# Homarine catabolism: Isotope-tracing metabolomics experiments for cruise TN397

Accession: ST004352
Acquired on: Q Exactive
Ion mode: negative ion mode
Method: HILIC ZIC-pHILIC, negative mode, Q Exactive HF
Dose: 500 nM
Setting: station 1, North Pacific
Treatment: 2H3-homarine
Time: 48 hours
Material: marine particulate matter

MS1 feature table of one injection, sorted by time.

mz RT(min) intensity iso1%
146.0543 6.01 8.5e4 -
176.0822 6.01 6.1e4 -
126.0299 6.01 5.3e4 -
159.0303 6.01 4.2e4 -
107.0491 6.01 4.2e4 -
80.0242 6.02 7.5e4 -
83.0432 6.02 6.8e4 -
68.0242 6.02 6.4e4 -
116.0342 6.02 5.3e4 -
149.0824 6.04 8.6e4 -
125.0710 6.04 6.0e4 -
61.0360 6.05 1.1e5 -
61.0270 6.05 9.9e4 -
152.0379 6.05 4.1e4 -
99.0553 6.07 3.8e4 -
155.0354 6.08 8.8e4 -
132.0386 6.08 6.3e4 -
147.0555 6.08 5.5e4 -
176.0571 6.08 5.5e4 -
93.0276 6.08 5.5e4 -
228.0694 6.08 4.4e4 -
116.9334 6.10 5.1e4 -
112.0586 6.11 5.2e4 -
61.0045 6.13 9.1e4 -
248.7670 6.13 5.1e4 -
95.0239 6.14 4.5e5 -
94.0035 6.14 8.1e4 -
119.0348 6.14 7.6e4 -
151.0504 6.14 4.7e4 -
96.9763 6.16 3.7e5 -
137.9396 6.16 3.5e5 -
129.0296 6.16 4.0e4 -
78.9177 6.19 4.1e4 -
61.0016 6.21 3.5e5 -
91.0389 6.21 1.8e5 -
71.0126 6.21 9.6e4 -
146.0463 6.21 7.2e4 -
211.0733 6.21 6.1e4 -
137.0540 6.21 4.9e4 -
157.0113 6.22 5.4e4 -
116.9334 6.23 4.7e4 -
202.0730 6.27 1.2e5 -
191.0568 6.27 6.1e4 -
222.9696 6.27 5.5e4 -
178.0728 6.27 5.4e4 -
176.0934 6.27 4.9e4 -
180.0773 6.27 4.6e4 -
139.0583 6.28 4.5e5 13
135.0667 6.28 3.1e5 -
108.0556 6.28 2.8e5 -
162.0665 6.28 2.6e5 -
160.0620 6.28 1.8e5 -
198.0781 6.28 1.8e5 -
133.0397 6.28 1.6e5 -
184.0622 6.28 1.1e5 -
228.0887 6.28 9.3e4 -
201.0777 6.28 8.5e4 -
101.0345 6.28 7.9e4 -
192.0886 6.28 7.8e4 -
176.0572 6.28 5.9e4 -
93.0194 6.28 5.8e4 -
137.0710 6.28 5.6e4 -
61.0070 6.28 5.4e4 -
179.0931 6.28 4.1e4 -
189.0890 6.28 3.9e4 -
90.0086 6.30 4.3e5 -
96.0556 6.30 3.8e5 -
159.0668 6.30 3.6e5 -
93.0082 6.30 3.0e5 -
144.0558 6.30 2.7e5 -
89.0133 6.30 2.2e5 -
121.0397 6.30 2.1e5 -
119.0604 6.30 1.5e5 -
115.0291 6.30 1.2e5 -
133.0590 6.30 1.2e5 -
185.0826 6.30 1.1e5 -
160.0508 6.30 1.1e5 -
158.0463 6.30 1.1e5 -
156.0559 6.30 9.7e4 -
183.0669 6.30 9.0e4 -
203.0933 6.30 8.6e4 -
158.0715 6.30 8.5e4 -
139.0504 6.30 8.4e4 -
210.0783 6.30 7.9e4 -
117.0447 6.30 7.7e4 -
146.0544 6.30 7.3e4 -
176.0822 6.30 6.2e4 -
196.0624 6.30 6.1e4 -
110.0712 6.30 6.0e4 -
230.1047 6.30 6.0e4 -
164.0653 6.30 5.3e4 -
205.0729 6.30 4.4e4 -
172.0701 6.30 3.9e4 -
116.0243 6.31 2.9e5 -
172.0621 6.31 2.8e5 -
146.0714 6.31 2.5e5 -
107.0369 6.31 1.5e5 -
61.9981 6.31 1.4e5 -
61.0270 6.31 1.0e5 -
213.0888 6.31 1.0e5 -
169.0513 6.31 8.4e4 -
123.0302 6.31 7.7e4 -
134.0587 6.31 6.2e4 -
103.0290 6.31 5.5e4 -
136.9474 6.31 4.4e4 -
172.0067 6.33 1.8e5 -
115.0029 6.34 5.3e4 -
76.9868 6.36 2.5e5 -
87.0440 6.37 4.1e5 -
61.0430 6.37 4.6e4 -
171.1383 6.39 5.1e4 -
129.0547 6.39 4.7e4 -
117.0910 6.39 4.5e4 -
199.1699 6.39 4.3e4 -
151.0391 6.39 4.1e4 -
116.9334 6.42 4.7e4 -
215.0094 6.43 5.9e4 -
143.0704 6.43 4.3e4 -
214.0800 6.45 1.1e5 -
238.1276 6.45 7.6e4 -
132.0194 6.45 5.8e4 -
171.0669 6.46 3.8e5 -
112.0396 6.46 1.4e5 -
96.0079 6.46 1.1e5 -
112.0505 6.46 1.1e5 -
117.0197 6.46 9.2e4 -
139.0614 6.46 8.2e4 -
243.0998 6.46 7.7e4 -
156.0559 6.46 7.5e4 -
158.0352 6.46 6.9e4 -
241.0843 6.46 6.5e4 -
200.0573 6.46 5.5e4 -
135.0667 6.48 4.4e5 -
108.0192 6.48 2.7e5 -
200.0937 6.48 2.0e5 -
84.0191 6.48 2.0e5 -
111.0189 6.48 1.9e5 -
119.0240 6.48 1.6e5 -
198.0781 6.48 1.5e5 -
96.9589 6.48 1.4e5 -
164.0458 6.48 1.3e5 -
127.0503 6.48 1.2e5 -
119.0604 6.48 1.2e5 -
213.0890 6.48 9.7e4 -
228.0888 6.48 5.7e4 -
211.0734 6.48 5.6e4 -
160.0701 6.48 5.1e4 -
176.0460 6.48 4.9e4 -
211.9123 6.48 3.5e4 -
150.0664 6.49 4.5e5 8
157.0512 6.49 4.4e5 -
95.0240 6.49 4.4e5 -
175.0619 6.49 3.5e5 -
138.0663 6.49 3.4e5 -
134.0714 6.49 2.8e5 -
65.9974 6.49 2.4e5 -
160.0621 6.49 2.4e5 -
69.0082 6.49 2.3e5 -
202.0731 6.49 2.1e5 -
125.0346 6.49 1.8e5 -
133.0397 6.49 1.8e5 -
98.0348 6.49 1.6e5 -
178.0616 6.49 1.5e5 -
146.0351 6.49 1.4e5 -
94.0399 6.49 1.3e5 -
216.0889 6.49 1.3e5 -
193.0726 6.49 1.2e5 -
94.0287 6.49 1.2e5 -
176.0823 6.49 1.2e5 -
203.0933 6.49 1.1e5 -
154.0613 6.49 1.0e5 -
204.0886 6.49 1.0e5 -
61.0031 6.49 9.8e4 -
158.0715 6.49 9.8e4 -
188.0572 6.49 9.7e4 -
191.0933 6.49 9.6e4 -
201.0889 6.49 8.9e4 -
143.0352 6.49 8.8e4 -
218.1047 6.49 8.7e4 -
178.0728 6.49 8.7e4 -
119.0478 6.49 8.4e4 -
176.0935 6.49 8.0e4 -
150.0300 6.49 7.9e4 -
164.0569 6.49 7.9e4 -
229.0842 6.49 7.6e4 -
80.0242 6.49 7.6e4 -
152.0821 6.49 7.4e4 -
123.0189 6.49 7.4e4 -
137.0711 6.49 7.2e4 -
99.0553 6.49 6.8e4 -
223.0734 6.49 6.8e4 -
147.0302 6.49 6.7e4 -
68.0242 6.49 6.7e4 -
237.0892 6.49 6.1e4 -
187.0731 6.49 5.7e4 -
108.0323 6.49 4.8e4 -
141.0297 6.49 4.5e4 -
187.0981 6.49 4.3e4 -
108.0447 6.49 3.5e4 -
173.0825 6.51 2.3e5 -
189.0776 6.51 2.1e5 -
174.0778 6.51 1.3e5 -
164.0822 6.51 1.0e5 -
174.0665 6.51 8.4e4 -
110.0236 6.51 6.7e4 -
157.0114 6.51 5.9e4 -
66.0085 6.53 4.5e5 -
192.0887 6.53 1.0e5 -
126.0662 6.53 9.5e4 -
137.0459 6.53 9.4e4 -
110.0713 6.53 9.1e4 -
85.0395 6.53 7.7e4 -
205.0727 6.53 6.9e4 -
239.1062 6.53 5.8e4 -
126.0299 6.53 4.8e4 -
179.0568 6.54 1.8e5 -
151.0616 6.54 1.3e5 -
225.0891 6.54 1.1e5 -
88.0029 6.54 8.3e4 -
61.0174 6.57 4.3e5 -
117.0546 6.57 4.4e4 -
239.1400 6.60 8.7e4 -
61.0430 6.60 5.1e4 -
78.9657 6.60 4.9e4 -
63.9912 6.60 3.5e4 -
199.0733 6.62 7.3e4 -
117.0191 6.65 8.8e4 -
227.1047 6.65 4.7e4 -
171.1383 6.65 4.2e4 -
222.9696 6.65 3.8e4 -
137.0710 6.66 4.6e4 -
243.0624 6.66 4.1e4 -
150.0300 6.68 5.3e4 -
187.0732 6.68 4.9e4 -
123.0301 6.68 4.4e4 -
239.1129 6.68 4.0e4 -
471.9435 6.70 5.5e4 -
151.0505 6.71 5.4e4 -
122.0349 6.73 4.1e5 -
76.9868 6.73 2.6e5 -
188.0573 6.73 6.0e4 -
196.0624 6.73 6.0e4 -
141.0296 6.73 4.4e4 -
84.0443 6.73 3.7e4 -
132.0193 6.74 3.8e4 -
134.0461 6.74 3.6e4 -
61.0046 6.76 7.2e4 -
129.0295 6.77 4.6e4 -
68.0242 6.79 6.4e4 -
154.0613 6.79 5.9e4 -
134.0588 6.79 4.6e4 -
248.7658 6.79 3.8e4 -
173.9568 6.80 4.5e4 -
78.9177 6.82 3.9e4 -
167.0569 6.85 1.7e5 -
84.0079 6.85 1.6e5 -
140.9851 6.86 8.0e4 -
130.0863 6.88 1.7e5 -
116.9333 6.88 3.6e4 -
169.0975 6.89 2.0e5 -
126.9862 6.91 8.0e4 -
141.0184 6.91 6.7e4 -
129.0183 6.91 6.3e4 -
203.0933 6.91 5.9e4 -
214.0804 6.94 7.4e4 -
115.0058 6.96 3.5e4 -
302.0007 6.97 5.2e4 -
61.0271 6.99 7.4e4 -
213.0887 6.99 5.4e4 -
311.1691 6.99 4.5e4 -
105.0447 7.00 4.0e5 -
173.0825 7.00 1.3e5 -
61.0026 7.00 7.0e4 -
95.0603 7.00 5.7e4 -
169.0514 7.00 4.2e4 -
115.0026 7.00 3.6e4 -
117.0447 7.02 4.5e4 -
103.0389 7.02 3.9e4 -
178.0616 7.02 3.8e4 -
222.9698 7.02 3.5e4 -
61.0175 7.03 2.8e5 -
213.0734 7.03 8.7e4 -
293.1763 7.03 5.9e4 -
211.9122 7.03 4.9e4 -
78.9177 7.03 3.6e4 -
61.0276 7.06 6.0e4 -
239.1129 7.06 4.4e4 -
221.1545 7.06 4.2e4 -
80.0106 7.06 4.1e4 -
161.0453 7.08 1.6e5 -
155.0011 7.08 9.6e4 -
135.0302 7.09 1.3e5 -
94.0035 7.09 8.8e4 -
179.0568 7.09 5.5e4 -
228.0888 7.09 4.7e4 -
139.9371 7.09 4.6e4 -
85.0031 7.09 3.9e4 -
112.0141 7.11 5.3e4 -
150.0300 7.11 4.8e4 -
208.9340 7.12 3.5e4 -
154.9465 7.17 1.7e5 -
139.0157 7.17 1.4e5 -
206.0463 7.17 3.8e4 -
61.0367 7.18 7.6e4 -
199.1699 7.18 4.9e4 -
109.0049 7.18 4.3e4 -
174.9540 7.18 3.5e4 -
113.0232 7.18 3.4e4 -
133.0397 7.20 1.1e5 -
235.9534 7.20 8.9e4 -
215.0094 7.20 5.6e4 -
256.0860 7.20 4.5e4 -
130.0401 7.22 3.8e5 -
119.0240 7.22 1.2e5 -
142.0401 7.22 6.1e4 -
196.0622 7.22 5.1e4 -
132.0193 7.22 4.4e4 -
191.0567 7.22 4.3e4 -
146.0544 7.22 4.2e4 -
199.0734 7.22 3.7e4 -
141.0184 7.25 3.5e4 -
76.0028 7.26 6.9e4 -
249.1787 7.26 4.6e4 -
115.0026 7.26 4.3e4 -
238.1277 7.28 3.7e4 -
94.9306 7.28 3.5e4 -
159.0291 7.29 3.4e5 -
112.0505 7.29 4.7e4 -
116.0342 7.29 4.2e4 -
93.0195 7.29 4.1e4 -
105.0447 7.31 4.6e5 -
123.0553 7.31 3.2e5 -
138.0663 7.31 1.7e5 -
170.9962 7.31 1.3e5 -
79.9562 7.31 7.0e4 -
213.0887 7.31 6.8e4 -
114.9351 7.31 6.6e4 -
143.0352 7.31 5.0e4 -
178.0615 7.31 3.5e4 -
100.0029 7.32 5.8e4 -
126.9862 7.34 4.8e4 -
473.2825 7.34 4.3e4 -
95.9750 7.35 9.6e4 -
139.9372 7.35 6.3e4 -
80.0106 7.35 6.2e4 -
61.0270 7.37 8.6e4 -
228.0695 7.37 5.5e4 -
129.0183 7.37 5.2e4 -
151.0392 7.38 3.6e4 -
165.0186 7.40 5.5e4 -
164.0345 7.40 4.3e4 -
147.0301 7.40 4.1e4 -
76.0028 7.41 7.4e4 -
91.0389 7.41 6.2e4 -
115.0502 7.41 5.5e4 -
171.1383 7.41 5.0e4 -
101.0345 7.41 4.9e4 -
164.0822 7.41 4.2e4 -
162.0414 7.43 2.4e5 -
61.0099 7.43 4.6e4 -
183.0670 7.43 3.6e4 -
173.9568 7.44 6.3e4 -
191.0934 7.44 4.2e4 -
103.0389 7.46 4.6e4 -
129.0547 7.48 6.2e4 -
124.0505 7.49 2.4e5 -
179.0567 7.49 4.9e4 -
194.9393 7.49 3.7e4 -
92.0494 7.51 1.1e5 -
61.0359 7.51 9.2e4 -
117.0187 7.52 6.1e4 -
107.0356 7.54 4.6e5 -
87.0439 7.55 3.4e5 -
61.0042 7.55 1.1e5 -
61.0274 7.55 7.7e4 -
150.0300 7.55 4.9e4 -
124.0008 7.55 4.5e4 -
134.9596 7.55 3.6e4 -
471.9435 7.57 1.0e5 -
119.0351 7.57 3.6e4 -
116.0243 7.58 1.3e5 -
158.0463 7.58 6.4e4 -
133.0590 7.58 6.2e4 -
84.0272 7.58 5.8e4 -
139.9372 7.58 5.4e4 -
122.0713 7.58 5.2e4 -
174.0666 7.58 4.9e4 -
110.0236 7.58 4.5e4 -
248.7662 7.61 7.7e4 -
108.9953 7.61 5.6e4 -
211.9121 7.61 5.0e4 -
61.0044 7.63 8.6e4 -
77.9684 7.63 6.8e4 -
337.9061 7.63 6.2e4 -
61.0430 7.64 5.4e4 -
95.0602 7.66 5.4e4 -
255.8816 7.67 8.0e4 -
199.1699 7.67 3.5e4 -
87.0188 7.69 7.3e4 -
117.0910 7.69 7.3e4 -
